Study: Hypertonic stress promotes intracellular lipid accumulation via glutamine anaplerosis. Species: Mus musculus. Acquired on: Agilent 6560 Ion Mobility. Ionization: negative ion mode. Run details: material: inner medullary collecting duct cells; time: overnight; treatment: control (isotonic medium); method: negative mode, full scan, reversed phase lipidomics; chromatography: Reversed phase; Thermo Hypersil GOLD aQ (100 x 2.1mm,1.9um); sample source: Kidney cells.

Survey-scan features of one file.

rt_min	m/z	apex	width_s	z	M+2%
17.02	781.045	1.3e4	451	-	-
17.02	827.049	1.2e4	446	-	-
17.02	851.051	1.2e4	503	-	-
17.04	601.029	1.7e4	451	-	-
17.04	581.020	1.6e4	132	-	-
17.04	273.009	1.4e4	9	-	-
17.04	1191.076	8.4e3	31	-	-
17.06	319.002	2.2e4	444	-	-
17.06	966.788	2.0e4	9	1	-
17.06	397.012	1.6e4	209	-	-
17.06	441.012	1.5e4	200	-	-
17.06	186.999	1.2e4	144	-	-
17.06	1145.074	9.3e3	378	-	-
17.06	178.995	8.7e3	21	-	-
17.06	1207.079	7.7e3	8	-	-
17.07	559.026	1.6e4	446	-	-
17.07	697.038	1.4e4	450	-	-
17.07	749.044	1.4e4	447	-	-
17.07	1205.079	8.1e3	52	-	-
17.09	993.063	1.1e4	438	-	-
17.09	1233.086	7.7e3	10	-	-
17.11	455.015	1.9e4	446	-	-
17.11	505.018	1.6e4	445	-	-
17.11	657.036	1.4e4	449	-	-
17.11	991.062	1.1e4	426	-	-
17.11	943.717	9.4e3	16	-	-
17.11	1159.077	8.5e3	369	-	-
17.12	469.020	1.9e4	445	-	-
17.12	671.037	1.5e4	448	-	-
17.12	283.003	1.4e4	65	-	-
17.12	273.015	1.3e4	9	-	-
17.12	337.027	1.1e4	10	-	-
17.12	1019.063	1.0e4	399	-	-
17.12	1151.072	8.1e3	39	-	-
17.12	1137.071	8.1e3	56	-	-
17.14	813.049	1.3e4	446	-	-
17.14	267.005	1.1e4	14	-	-
17.14	271.001	1.0e4	6	-	-
17.16	942.713	1.5e4	22	-	-
17.16	645.029	1.5e4	51	-	-
17.16	713.038	1.3e4	449	-	-
17.16	272.996	1.3e4	9	-	-
17.16	977.062	1.1e4	441	-	-
17.16	983.061	1.1e4	395	-	-
17.16	271.005	9.9e3	12	-	-
17.16	1075.067	9.7e3	388	-	-
17.16	1101.071	9.4e3	392	-	-
17.17	363.008	1.7e4	164	-	-
17.17	545.022	1.6e4	449	-	-
17.17	481.009	1.6e4	155	-	-
17.17	304.997	1.6e4	64	-	-
17.17	641.033	1.5e4	449	-	-
17.17	241.008	1.4e4	24	-	-
17.17	1044.933	1.4e4	200	-	-
17.17	968.802	1.3e4	11	-	-
17.17	255.005	1.2e4	45	-	-
17.17	166.993	8.5e3	15	-	-
17.19	431.010	1.7e4	440	-	-
17.19	551.026	1.7e4	444	-	-
17.19	721.041	1.4e4	449	-	-
17.19	637.033	1.4e4	451	-	-
17.19	745.040	1.3e4	438	-	-
17.19	1173.079	8.4e3	327	-	-
17.21	299.001	1.6e4	62	-	-
17.21	345.003	1.5e4	135	-	-
17.21	461.018	1.5e4	343	-	-
17.21	533.023	1.5e4	349	-	-
17.21	649.033	1.4e4	449	-	-
17.21	829.050	1.3e4	453	-	-
17.21	835.050	1.3e4	492	-	-
17.21	863.053	1.2e4	500	-	-
17.21	1161.072	8.8e3	68	-	-
17.21	844.613	8.4e3	15	-	-
17.21	253.009	7.9e3	12	-	-
17.22	337.007	1.5e4	65	-	-
17.22	439.013	1.5e4	443	-	-
17.22	885.054	1.2e4	453	-	-
17.22	905.055	1.2e4	449	-	-
17.22	931.057	1.2e4	450	-	-
17.22	212.998	9.9e3	39	-	-
17.24	230.988	2.2e4	56	-	-
17.24	219.004	1.1e4	83	-	-
17.24	1177.073	8.2e3	50	-	-
17.26	280.995	2.1e4	152	-	-
17.26	254.987	1.6e4	78	-	-
17.26	517.020	1.5e4	447	-	-
17.26	403.012	1.5e4	298	-	-
17.26	887.721	1.5e4	27	1	-
17.26	513.021	1.5e4	448	-	-
17.26	529.021	1.5e4	12	-	-
17.26	266.998	1.3e4	33	-	-
17.26	233.003	1.0e4	18	-	-
17.26	1133.072	9.2e3	377	-	-
17.26	1374.941	7.9e3	6	-	-
17.27	873.862	1.6e4	14	1	-
17.27	819.048	1.3e4	438	-	-
17.27	795.045	1.3e4	502	-	-
17.27	273.006	1.2e4	10	-	-
17.27	1144.927	1.2e4	151	-	-
17.27	985.061	1.1e4	432	-	-
17.27	220.985	1.0e4	38	-	-
17.27	1394.912	9.7e3	17	-	-
17.27	222.999	9.5e3	67	-	-
17.27	1091.068	9.2e3	386	-	-
17.27	1155.078	7.8e3	21	-	-
17.29	437.017	1.9e4	448	-	-
17.29	369.003	1.9e4	54	-	-
17.29	794.950	1.8e4	105	-	-
17.29	381.000	1.7e4	119	-	-
17.29	180.990	1.6e4	107	-	-
17.29	873.052	1.3e4	400	-	-
17.29	875.053	1.2e4	450	-	-
17.29	943.059	1.1e4	494	-	-
17.29	199.000	9.0e3	12	-	-
17.29	401.040	8.7e3	11	-	-
17.31	587.027	1.5e4	447	-	-
17.31	785.046	1.4e4	439	-	-
17.31	1345.915	1.3e4	21	1	-
17.31	821.048	1.3e4	450	-	-
17.31	817.049	1.3e4	453	-	-
17.31	963.061	1.1e4	439	-	-
17.31	994.935	9.5e3	36	-	-
17.31	630.962	9.4e3	8	-	-
17.32	895.054	1.3e4	449	-	-
17.32	694.958	1.2e4	98	-	-
17.32	1191.080	7.7e3	4	-	-
17.34	315.008	1.2e4	11	-	-
17.37	1025.822	1.2e4	7	1	-
17.37	313.238	9.8e3	23	-	-
17.37	662.689	8.2e3	8	-	-
17.39	369.192	8.6e3	13	-	-
17.39	1475.993	8.1e3	5	-	-
17.39	315.144	7.9e3	7	-	-
17.40	337.000	1.3e4	7	-	-
17.40	271.191	1.2e4	399	-	-
17.40	185.081	8.7e3	52	-	-
17.40	355.285	8.6e3	8	-	-
17.42	661.685	1.6e4	23	-	-
17.45	1449.976	1.7e4	33	1	-
17.45	594.411	1.6e4	213	-	-
17.47	264.991	1.3e4	7	-	-
17.47	675.699	1.2e4	36	-	-
17.47	265.008	9.2e3	7	-	-
17.49	201.113	9.9e3	41	-	-
17.49	387.202	8.7e3	18	-	-
17.49	257.138	8.1e3	11	-	-
17.50	393.010	1.4e4	343	-	-
17.50	635.033	1.3e4	448	-	-
17.50	283.001	1.3e4	15	-	-
17.50	185.027	8.2e3	9	-	-
17.50	1385.946	7.9e3	6	-	-
17.50	1175.076	7.6e3	7	-	-
17.52	330.996	2.0e4	152	-	-
17.52	301.004	1.8e4	446	-	-
17.52	611.031	1.6e4	451	-	-
17.52	375.005	1.5e4	156	-	-
17.52	691.037	1.5e4	446	-	-
17.52	573.027	1.4e4	451	-	-
17.52	266.988	1.2e4	11	-	-
17.52	1157.078	9.0e3	366	-	-
17.52	844.609	8.8e3	19	-	-
17.52	1155.078	8.2e3	317	-	-
17.54	244.986	1.7e4	19	-	-
17.54	509.022	1.6e4	448	-	-
17.54	549.023	1.5e4	446	-	-
17.54	744.954	1.4e4	141	-	-
17.54	711.038	1.4e4	452	-	-
17.54	679.036	1.4e4	449	-	-
17.54	264.996	1.3e4	10	-	-
17.54	292.997	1.2e4	10	-	-
17.54	311.004	1.2e4	55	-	-
17.54	241.005	1.2e4	38	-	-
17.54	251.002	1.2e4	54	-	-
17.54	214.995	1.1e4	87	-	-
17.54	243.004	1.0e4	8	-	-
17.54	680.958	8.1e3	8	-	-
17.54	1169.080	8.1e3	6	-	-
17.54	1177.077	7.7e3	40	-	-
17.55	401.009	2.2e4	249	-	-
17.55	380.999	1.6e4	30	-	-
17.55	725.040	1.5e4	451	-	-
17.55	644.961	1.1e4	10	-	-
17.55	1097.072	9.1e3	387	-	-
17.57	844.946	2.0e4	107	-	-
17.57	693.037	1.5e4	436	-	-
17.57	761.043	1.4e4	450	-	-
17.57	1127.075	9.2e3	365	-	-
17.57	1149.074	8.4e3	367	-	-
17.59	294.997	1.4e4	58	-	-
17.59	663.033	1.4e4	448	-	-
17.59	305.020	1.2e4	41	-	-
17.60	427.015	1.6e4	447	-	-
17.60	242.989	1.6e4	20	-	-
17.60	669.035	1.5e4	452	-	-
17.60	791.045	1.3e4	491	-	-
17.60	933.057	1.1e4	442	-	-
17.60	1005.063	1.1e4	437	-	-
17.60	1021.065	1.1e4	432	-	-
17.60	260.999	1.0e4	29	-	-
17.60	1081.069	9.1e3	384	-	-
